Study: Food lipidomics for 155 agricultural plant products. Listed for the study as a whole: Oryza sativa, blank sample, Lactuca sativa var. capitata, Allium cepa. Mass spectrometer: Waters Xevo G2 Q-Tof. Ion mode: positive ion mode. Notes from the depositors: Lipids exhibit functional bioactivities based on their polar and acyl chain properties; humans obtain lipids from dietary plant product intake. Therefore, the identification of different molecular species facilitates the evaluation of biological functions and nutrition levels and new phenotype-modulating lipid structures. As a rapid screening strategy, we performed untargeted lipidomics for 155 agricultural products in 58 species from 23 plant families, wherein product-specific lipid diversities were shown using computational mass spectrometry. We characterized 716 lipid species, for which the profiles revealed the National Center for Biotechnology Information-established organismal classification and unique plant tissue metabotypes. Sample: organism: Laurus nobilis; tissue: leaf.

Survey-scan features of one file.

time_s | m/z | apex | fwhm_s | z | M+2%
64 | 279.194 | 2.0e3 | 7 | - | -
64 | 383.257 | 8.5e2 | 5 | - | -
64 | 190.959 | 8.4e2 | 4 | - | -
64 | 516.323 | 7.7e2 | 3 | - | -
64 | 253.183 | 7.2e2 | 3 | - | -
64 | 466.296 | 6.1e2 | 4 | - | -
64 | 493.279 | 5.6e2 | 3 | - | -
64 | 503.335 | 5.5e2 | 2 | - | -
64 | 483.307 | 2.3e3 | 3 | - | -
64 | 328.160 | 1.5e3 | 7 | - | -
64 | 235.167 | 1.4e3 | 2 | - | -
64 | 433.313 | 7.7e2 | 3 | - | -
64 | 177.127 | 5.3e2 | 2 | - | -
64 | 344.181 | 4.1e2 | 3 | - | -
64 | 523.304 | 4.0e2 | 3 | - | -
64 | 349.143 | 4.0e2 | 2 | - | -
64 | 365.242 | 1.0e3 | 9 | - | -
64 | 268.225 | 7.8e2 | 5 | - | -
64 | 157.101 | 7.7e2 | 7 | - | -
64 | 280.198 | 6.5e2 | 2 | - | -
64 | 560.397 | 5.5e2 | 1 | - | -
64 | 369.242 | 5.5e2 | 3 | - | -
64 | 196.998 | 5.3e2 | 6 | - | -
64 | 197.132 | 5.3e2 | 2 | - | -
65 | 235.174 | 8.7e2 | 2 | - | -
65 | 220.173 | 8.4e2 | 3 | - | -
65 | 189.164 | 8.4e2 | 10 | - | -
65 | 514.312 | 6.9e2 | 2 | - | -
65 | 144.979 | 4.4e2 | 2 | - | -
65 | 170.131 | 6.9e2 | 3 | - | -
65 | 447.288 | 5.2e2 | 4 | - | -
65 | 267.156 | 4.8e2 | 2 | - | -
65 | 179.071 | 1.1e3 | 2 | - | -
65 | 449.302 | 9.3e2 | 7 | - | -
65 | 493.285 | 4.5e2 | 4 | - | -
65 | 175.116 | 3.8e2 | 3 | - | -
65 | 229.124 | 3.8e2 | 4 | - | -
65 | 231.137 | 1.7e3 | 11 | - | -
65 | 161.134 | 9.7e2 | 3 | - | -
65 | 200.153 | 5.6e2 | 5 | - | -
